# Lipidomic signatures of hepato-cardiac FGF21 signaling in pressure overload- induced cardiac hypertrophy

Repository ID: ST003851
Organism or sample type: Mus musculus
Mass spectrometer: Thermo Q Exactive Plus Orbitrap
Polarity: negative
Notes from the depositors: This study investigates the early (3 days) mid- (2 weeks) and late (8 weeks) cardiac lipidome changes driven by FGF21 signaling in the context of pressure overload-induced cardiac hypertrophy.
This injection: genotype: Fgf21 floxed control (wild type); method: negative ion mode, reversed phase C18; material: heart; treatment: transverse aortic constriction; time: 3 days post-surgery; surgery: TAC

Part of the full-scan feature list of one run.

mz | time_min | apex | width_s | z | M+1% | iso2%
215.0130 | 6.46 | 8.2e4 | 24 | - | - | -
230.9870 | 6.46 | 8.0e4 | 14 | - | - | -
443.0162 | 6.46 | 7.9e4 | 20 | - | - | -
503.0161 | 6.46 | 7.4e4 | 25 | - | - | -
799.5504 | 6.46 | 7.3e4 | 5 | - | - | -
187.1060 | 6.47 | 8.4e4 | 23 | - | - | -
581.0436 | 6.47 | 7.2e4 | 10 | - | - | -
545.0060 | 6.47 | 6.8e4 | 10 | - | - | -
579.0652 | 6.47 | 6.5e4 | 7 | - | - | -
918.4445 | 6.48 | 2.6e5 | 8 | - | - | -
919.5517 | 6.48 | 1.1e5 | 6 | - | - | -
201.9399 | 6.48 | 1.1e5 | 16 | - | - | -
303.0075 | 6.48 | 1.1e5 | 4 | - | - | -
966.5430 | 6.48 | 9.7e4 | 6 | - | - | -
665.0443 | 6.48 | 7.6e4 | 5 | - | - | -
451.0027 | 6.48 | 7.6e4 | 7 | - | - | -
659.0519 | 6.48 | 7.2e4 | 4 | - | - | -
500.9999 | 6.48 | 6.7e4 | 4 | - | - | -
194.9233 | 6.48 | 6.7e4 | 17 | - | - | -
998.4917 | 6.49 | 2.2e5 | 21 | - | - | -
209.0035 | 6.49 | 1.1e5 | 26 | - | - | -
479.0340 | 6.49 | 1.0e5 | 25 | - | - | -
164.8943 | 6.49 | 9.4e4 | 11 | - | - | -
216.9923 | 6.49 | 8.5e4 | 27 | - | - | -
249.0155 | 6.49 | 6.6e4 | 8 | - | - | -
383.0156 | 6.50 | 1.3e5 | 16 | - | - | -
495.0288 | 6.50 | 1.1e5 | 6 | - | - | -
379.0207 | 6.50 | 1.1e5 | 4 | - | - | -
519.0272 | 6.50 | 1.0e5 | 21 | - | - | -
433.0486 | 6.50 | 1.0e5 | 16 | - | - | -
192.9885 | 6.50 | 9.9e4 | 31 | - | - | -
619.0213 | 6.50 | 9.7e4 | 5 | - | - | -
358.9961 | 6.50 | 9.0e4 | 24 | - | - | -
451.0392 | 6.50 | 9.0e4 | 20 | - | - | -
515.0516 | 6.50 | 7.8e4 | 7 | - | - | -
268.9857 | 6.50 | 7.7e4 | 22 | - | - | -
716.5039 | 6.50 | 7.7e4 | 5 | - | - | -
609.0558 | 6.50 | 6.8e4 | 4 | - | - | -
611.0704 | 6.50 | 6.8e4 | 7 | - | - | -
567.0081 | 6.50 | 6.5e4 | 5 | - | - | -
